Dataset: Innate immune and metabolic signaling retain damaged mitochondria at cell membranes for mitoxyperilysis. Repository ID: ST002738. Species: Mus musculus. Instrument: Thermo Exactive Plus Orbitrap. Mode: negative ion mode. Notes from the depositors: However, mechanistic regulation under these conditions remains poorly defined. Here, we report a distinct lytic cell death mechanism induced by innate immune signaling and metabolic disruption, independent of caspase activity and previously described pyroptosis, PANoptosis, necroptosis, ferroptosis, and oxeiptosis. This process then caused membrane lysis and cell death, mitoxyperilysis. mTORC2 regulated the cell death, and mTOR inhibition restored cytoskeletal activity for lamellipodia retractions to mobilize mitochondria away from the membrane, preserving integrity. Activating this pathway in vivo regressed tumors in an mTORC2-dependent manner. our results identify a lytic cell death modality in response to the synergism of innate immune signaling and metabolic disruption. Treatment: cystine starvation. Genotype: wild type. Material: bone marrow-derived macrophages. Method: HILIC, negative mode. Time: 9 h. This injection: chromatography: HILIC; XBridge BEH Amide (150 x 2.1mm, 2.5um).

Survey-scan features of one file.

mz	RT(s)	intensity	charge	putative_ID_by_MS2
811.1158	971	1.4e7	-
79.9568	971	1.0e7	-
893.1196	971	6.0e6	1
238.0915	971	4.7e6	-
79.9558	971	2.0e6	-
623.0640	971	1.5e6	-
705.0679	971	1.4e6	-
237.0913	975	2.3e9	1	C8H18N2O4S [M-H]-
319.0945	975	7.7e8	1
497.1717	975	2.6e8	1
401.0976	975	1.1e8	1
483.1004	975	7.9e7	1
565.1042	975	4.5e7	1
661.1793	975	3.7e7	1
79.9566	975	3.4e7	-
579.1755	975	2.7e7	1
295.0500	975	2.0e7	1
743.1831	975	1.6e7	1
825.1869	975	8.4e6	1
238.0887	975	6.8e6	-
305.0787	975	3.6e6	-
459.0560	975	2.4e6	-
258.1454	975	2.0e6	-
541.0583	975	1.9e6	-
377.0530	975	1.8e6	-
93.9724	975	1.3e6	-
136.0069	975	1.2e6	-
648.1114	977	6.4e6	-
812.1190	977	3.3e6	-
187.1088	977	2.8e6	-
269.1115	977	1.7e6	-
364.9788	982	2.4e6	1
362.9817	984	8.3e6	-
444.9847	984	6.9e6	-
526.9871	984	5.5e6	-
280.9784	984	4.6e6	-
373.0105	984	2.3e6	-
198.9755	984	1.9e6	-
267.0983	984	1.9e6	-
537.0158	984	1.8e6	1
